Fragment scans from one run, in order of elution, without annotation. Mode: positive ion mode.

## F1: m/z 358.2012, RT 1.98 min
58.0658|100,85.0652|7,96.0813|2,113.0600|3,114.0915|27,132.1018|3,137.0596|34,143.0492|2,151.0752|16,163.0753|2,165.0904|4,174.0676|5,175.0753|5,189.0908|41,190.1226|2,206.1170|4,207.1254|2,208.1332|5,228.1594|6,281.1174|2,282.1238|4,283.1320|3,298.1196|3,313.1431|19,315.1588|4,358.2010|42

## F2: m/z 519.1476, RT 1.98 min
89.0600|4,97.1160|2,161.0215|2,169.1048|2,176.0441|16,177.0521|10,181.0492|3,220.0336|11,365.0855|21,519.1471|100

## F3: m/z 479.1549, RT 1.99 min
137.0598|14,181.0493|100,182.0528|8

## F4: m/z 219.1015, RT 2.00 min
67.0546|3,81.0702|3,95.0856|5,109.1015|6,129.0699|16,131.0855|30,134.9558|3,137.0592|3,141.0698|16,150.9506|3,157.0111|3,157.0645|18,158.0726|7,159.0803|31,160.0516|3,161.0956|3,169.0644|15,170.0725|5,174.0674|52,175.0749|13,186.0675|15,189.0909|100,190.0942|7,191.1066|7,192.9614|5,201.0908|41,202.0943|3,219.1013|44

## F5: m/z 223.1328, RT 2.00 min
55.0549|6,62.0191|11,69.0341|9,71.0497|3,93.0703|5,95.0494|2,105.0700|5,107.0857|3,109.0650|7,119.0857|5,121.0649|16,123.0807|6,131.0855|3,133.1011|19,135.0804|23,137.0596|7,137.0961|2,143.0854|5,145.1011|7,146.0722|3,149.0235|3,155.9749|2,159.0808|3,159.1168|13,161.0960|100,162.0994|7,163.0753|8,163.1116|3,172.0873|3,177.1272|14,179.1065|34,180.1100|2,187.1116|9,205.1223|13,223.1327|16

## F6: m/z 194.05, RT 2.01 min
117.0337|2,133.0284|97,134.0316|14,137.0596|18,138.0633|2,145.0284|9,149.0597|14,150.0623|2,165.0546|20,166.0580|4,177.0546|10,178.0260|43,179.0294|7,194.0528|100

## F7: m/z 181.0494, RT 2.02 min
53.0392|1,55.0184|1,65.0392|12,67.0548|6,69.0339|1,79.0545|2,82.0418|4,84.9600|1,85.0289|10,91.0545|1,93.0338|5,93.0703|1,95.0495|3,97.0285|1,97.0653|5,108.0208|2,110.0364|7,111.0444|4,121.0650|1,121.1013|1,125.0598|5,137.0594|2,138.0312|5,138.0673|1,142.0259|4,148.0517|5,152.9499|1,153.0546|13,157.0108|2,163.0390|3,166.0262|1,166.0624|1,171.0651|20,172.0682|1,174.9844|2,181.0494|100

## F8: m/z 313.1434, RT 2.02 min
81.0340|4,85.0289|2,91.0546|11,95.0495|6,119.0493|15,129.0699|10,136.0517|2,137.0596|49,151.0390|27,151.0753|100,152.0782|4,157.0647|13,161.0960|2,163.0757|3,174.0674|8,175.0752|6,181.0494|6,189.0909|55,190.0946|4,193.1010|2,221.0959|11,249.0909|10,253.1223|13,281.1172|4,284.1042|2,313.1422|3

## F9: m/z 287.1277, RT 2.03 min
103.0545|3,105.0701|3,107.0492|2,109.0650|5,111.0443|3,121.0650|9,131.0493|8,135.0804|11,137.0597|26,145.0647|3,147.0438|2,149.0597|17,151.0751|14,161.0603|3,163.0388|3,163.0753|28,164.0793|2,165.0913|5,167.0854|22,181.1011|3,194.0721|2,195.0805|63,196.0847|5,209.0962|9,212.0834|8,222.0647|2,223.0754|27,224.0807|3,227.1066|100,228.1100|7,237.0911|4,240.0772|6,255.1015|44,256.1070|6,272.1036|3,287.1246|4

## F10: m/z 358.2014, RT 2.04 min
58.0658|100,114.0916|7,137.0597|36,151.0750|17,163.0754|5,165.0909|4,174.0676|5,175.0755|6,189.0909|42,190.0948|2,282.1244|2,298.1194|4,313.1426|21,315.1599|4,358.2009|38

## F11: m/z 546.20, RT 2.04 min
89.0600|8,185.0421|8,200.2064|5,205.0466|6,309.0962|10,310.0297|13,326.0246|12,328.0383|8,330.1454|36,336.0451|10,338.0226|10,339.0314|22,340.0389|26,353.0387|7,354.0545|100,355.0584|7,356.0323|7,357.0426|9,358.0490|13,369.0420|7,370.0488|21,371.0589|9,372.0274|8,382.1423|10,383.1454|59,384.1480|12,385.0728|71,386.0815|34,387.0524|6,546.1999|64

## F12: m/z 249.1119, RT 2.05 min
107.0491|3,128.0621|8,129.0698|23,131.0855|33,133.0648|4,133.1013|4,141.0695|7,143.0852|10,144.0570|7,145.0645|10,157.0645|18,159.0803|73,161.0959|28,169.0760|7,170.0724|7,171.0798|20,173.0594|9,174.0677|6,175.0751|7,187.0752|57,188.0802|6,189.0909|33,199.0753|8,203.0698|3,203.1065|16,204.0777|30,205.0849|6,216.0787|13,217.0847|3,218.0931|3,219.1000|4,221.0801|3,221.1167|6,231.1013|26,231.1378|3,249.1119|100

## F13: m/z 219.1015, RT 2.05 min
65.9550|3,81.0705|2,95.0858|6,129.0698|17,131.0490|2,131.0855|28,134.9561|11,141.0698|16,144.0568|4,147.0801|3,150.9510|8,152.9665|3,157.0107|2,157.0645|19,158.0727|8,159.0067|2,159.0804|29,159.1164|2,160.0517|2,161.0958|5,163.0751|2,169.0647|15,170.0717|6,174.0674|49,175.0754|32,186.0673|15,187.0742|6,189.0908|100,190.0942|8,191.1064|6,192.9624|9,201.0909|43,219.1014|93

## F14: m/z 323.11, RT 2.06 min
114.0912|3,153.0181|100,153.0909|3,154.0214|3,171.1015|3,309.0992|33

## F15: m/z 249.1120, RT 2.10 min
128.0615|5,129.0700|22,131.0855|37,133.0650|6,141.0699|6,143.0855|9,144.0570|4,145.0648|8,146.0723|4,153.0699|6,157.0647|18,159.0804|74,161.0960|23,169.0765|6,170.0723|6,171.0804|18,172.0519|4,173.0600|7,175.0744|5,187.0753|52,188.0808|4,189.0908|30,193.0858|3,198.0674|4,199.0750|9,203.0697|6,204.0780|32,205.0840|6,216.0779|13,218.0940|4,219.1014|5,221.0809|4,221.1169|9,231.1012|17,234.0881|4,249.1120|100

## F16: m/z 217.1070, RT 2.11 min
55.0549|11,83.0496|21,83.0860|3,85.0653|4,87.0445|5,89.0237|6,89.0602|8,101.0600|16,111.0443|62,112.0476|2,113.0599|2,127.0755|8,129.0547|8,155.0702|100,156.0737|6,157.0109|4,173.0808|37,174.0840|2,199.0965|3,217.1068|20

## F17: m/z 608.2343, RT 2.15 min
69.0340|2,73.0288|2,85.0285|6,107.0492|12,121.0649|4,123.0441|2,161.0594|8,178.0865|5,206.0811|5,220.0965|29,255.1012|44,256.1041|3,272.1277|68,273.1309|5,297.1127|2,314.1383|100,315.1415|7,476.1918|4

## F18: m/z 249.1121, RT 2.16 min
117.0700|3,128.0621|6,129.0699|20,131.0855|35,133.0647|4,141.0703|6,143.0854|8,144.0568|4,145.0648|6,153.0696|4,157.0646|18,159.0803|72,160.0837|4,161.0959|24,169.0760|7,170.0721|7,171.0801|19,173.0590|7,174.0671|4,175.0751|6,187.0752|52,188.0808|5,189.0908|29,198.0675|4,199.0750|12,203.0703|5,204.0779|32,205.0851|6,206.0938|5,216.0780|10,218.0937|4,219.1014|4,221.1168|9,231.1012|22,234.0888|4,249.1119|100

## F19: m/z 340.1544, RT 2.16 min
114.0915|23,176.0703|3,190.0861|100,191.0896|4,209.1650|3,340.1539|29

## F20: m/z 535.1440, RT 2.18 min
81.0342|2,140.0469|3,153.0185|3,155.0700|2,181.0493|100,182.0525|3,193.0496|24,234.0869|7

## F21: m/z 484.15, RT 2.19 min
81.0340|4,85.0289|3,140.0464|3,141.0545|10,155.0702|4,181.0493|100,182.0528|17

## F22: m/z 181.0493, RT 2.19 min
55.0186|1,65.0392|11,67.0549|5,69.0339|2,79.0546|1,82.0054|1,82.0418|4,84.9600|1,85.0288|9,93.0338|4,93.0701|1,95.0495|2,97.0286|1,97.0652|4,108.0209|2,110.0365|6,111.0444|3,121.0396|1,121.0647|1,121.1009|1,125.0598|6,138.0311|4,142.0260|5,153.0545|16,157.0113|1,171.0650|18,174.9848|1,181.0493|100

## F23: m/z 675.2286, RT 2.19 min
81.0336|2,85.0287|4,109.0283|4,127.0394|9,153.0181|100,171.0289|13,189.0913|8,203.1064|2,219.1015|33

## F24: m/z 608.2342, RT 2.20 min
85.0289|4,107.0492|10,121.0648|4,123.0443|2,161.0595|10,178.0859|5,206.0811|8,220.0967|29,255.1014|47,256.1034|3,272.1278|65,273.1315|5,314.1385|100,315.1422|9,476.1934|3

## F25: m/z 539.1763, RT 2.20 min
69.0343|4,73.0290|5,81.0339|4,85.0288|4,114.0916|3,125.0598|6,137.0595|16,140.0464|3,151.0390|39,153.0181|4,155.0699|13,175.0753|24,176.0788|4,179.0707|3,181.0494|100,182.0530|3,184.2010|3,187.0754|4,190.9664|2,197.0809|9,227.0910|3,236.9301|2,256.9738|3,297.8362|3,440.2840|3,467.7088|3

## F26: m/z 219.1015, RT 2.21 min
63.9603|9,93.0701|2,95.0856|2,129.0699|16,131.0489|4,131.0855|29,134.9561|3,137.0594|3,141.0697|16,143.0851|3,144.0569|2,145.1007|2,150.9506|2,157.0646|19,158.0726|7,159.0803|32,159.1167|3,160.0515|3,161.0959|3,163.0751|2,169.0643|14,170.0722|5,173.0960|4,174.0674|46,175.0748|14,186.0671|13,187.0743|3,188.0818|2,189.0908|100,190.0942|7,191.1068|5,192.9621|3,201.0907|38,202.0942|3,219.1013|43

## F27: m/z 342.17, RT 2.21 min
69.0340|3,81.0341|9,85.0289|3,109.0289|3,114.0914|6,137.0596|31,138.0632|4,140.0464|5,151.0752|16,155.0696|4,165.0904|4,175.0751|8,178.0861|100,179.0894|5,181.0494|44,187.0752|8,188.0789|3,189.0909|5,192.1018|6,211.0761|4,231.0800|4,239.0697|9,240.0760|4,248.0826|4,256.0729|4,263.1064|9,270.0882|8,271.0953|11,276.0785|5,283.0947|4,291.1013|16,292.1053|9,296.1042|3,297.1110|4,308.1037|3,342.1699|40

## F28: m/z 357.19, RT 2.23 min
190.0861|2,192.1017|100,193.1051|22,357.1887|10

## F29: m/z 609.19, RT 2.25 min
71.0497|3,85.0288|6,107.0492|2,153.0181|9,220.0965|5,255.1013|7,272.1280|11,273.1311|2,301.0704|100,302.0734|8,314.1383|15,315.1421|5

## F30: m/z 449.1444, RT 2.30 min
57.0343|3,69.0342|25,71.0498|20,85.0289|23,99.0445|3,111.0446|5,135.0441|15,151.0760|3,153.0184|18,165.0183|25,177.0193|8,177.0547|39,179.0341|4,183.0289|5,191.0336|8,195.0290|100,196.0323|3,203.0341|12,207.0293|3,217.0491|7,219.0290|47,220.0326|4,221.0446|9,237.0404|3,245.0446|74,246.0481|6,263.0551|51,264.0588|4,281.0664|3,303.0867|19,315.0881|3,327.0871|4,353.1031|4

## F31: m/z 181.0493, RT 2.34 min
53.0393|1,55.0184|1,65.0392|13,67.0549|5,69.0341|2,69.0704|1,79.0546|1,82.0418|3,84.9601|1,85.0289|9,93.0338|4,93.0702|1,95.0497|3,97.0287|1,97.0652|6,107.0857|1,108.0210|2,110.0364|7,111.0444|4,121.0648|2,121.1010|1,125.0599|6,138.0312|4,142.0261|4,149.0596|1,153.0545|11,157.0113|1,163.1118|1,171.0651|19,172.0681|1,174.9848|1,181.0494|100

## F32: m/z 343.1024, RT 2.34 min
69.0341|5,81.0340|13,85.0289|6,97.0289|2,109.0287|5,123.0444|3,127.0390|2,131.0489|3,137.0596|3,140.0468|10,155.0702|7,163.0751|2,171.0653|2,181.0494|100,182.0525|3,192.1026|2

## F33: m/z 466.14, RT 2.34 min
85.0287|3,137.0595|3,151.0388|4,151.0751|2,153.0181|65,154.0212|6,163.0393|3,165.0185|3,171.0288|10,177.0546|100,178.0578|16,179.0339|15,180.0373|2,195.0288|10,201.0553|3,219.0290|4,231.0282|2,261.0393|2,285.0740|3,303.0862|75,304.0896|23,305.0907|2

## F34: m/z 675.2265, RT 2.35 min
72.0731|3,136.9936|2,137.0596|3,146.9004|2,151.0390|5,153.0178|3,159.0410|4,181.0483|3,277.2856|2,317.0839|34,381.1308|30,382.1316|2,423.2347|3,543.1817|12,592.2861|3,675.2249|100

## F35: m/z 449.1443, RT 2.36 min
69.0340|25,71.0497|23,85.0287|26,111.0440|5,129.0543|2,135.0442|13,151.0383|2,151.0753|3,153.0179|16,165.0181|20,177.0179|7,177.0545|41,179.0339|2,183.0285|8,191.0338|7,195.0287|100,196.0318|6,203.0336|11,217.0494|6,219.0286|41,220.0331|4,221.0435|8,245.0441|74,246.0480|5,263.0546|53,264.0578|4,287.0548|4,303.0865|17,327.0851|2

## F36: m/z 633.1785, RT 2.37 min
54.9217|5,57.0647|5,63.9219|27,63.9257|63,77.0565|4,114.0911|37,151.0391|28,152.0422|12,177.0546|20,181.0495|12,209.1641|5,228.1606|6,325.0683|29,331.0998|100,337.0534|29,483.1108|31,633.1790|73

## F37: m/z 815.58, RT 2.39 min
229.8956|1,267.9683|1,471.8461|1,815.5811|100

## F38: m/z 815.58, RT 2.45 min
78.0532|1,119.1529|1,143.0254|1,229.8267|1,419.0768|1,492.0943|1,492.4036|1,792.1656|1,815.5801|100

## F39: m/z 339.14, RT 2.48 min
114.0914|9,145.0287|3,177.0544|6,209.1639|3,294.1120|34,295.1156|13,306.1117|6,307.1170|3,308.0911|14,309.0954|6,322.1071|43,323.1144|100,324.1183|38,325.1209|3,339.1418|49

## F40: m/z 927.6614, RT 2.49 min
65.4745|1,927.6606|100

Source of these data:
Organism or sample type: Euphorbiaceae
Mass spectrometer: Q-Exactive Plus
Preparation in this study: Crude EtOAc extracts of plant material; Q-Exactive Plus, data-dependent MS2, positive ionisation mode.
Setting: New Caledonia
Material: plant crude extract
Method: Q-Exactive Plus, ddMS2, positive mode
Extract: ethyl acetate
Title: New Caledonian Euphorbiaceae part1
Accession: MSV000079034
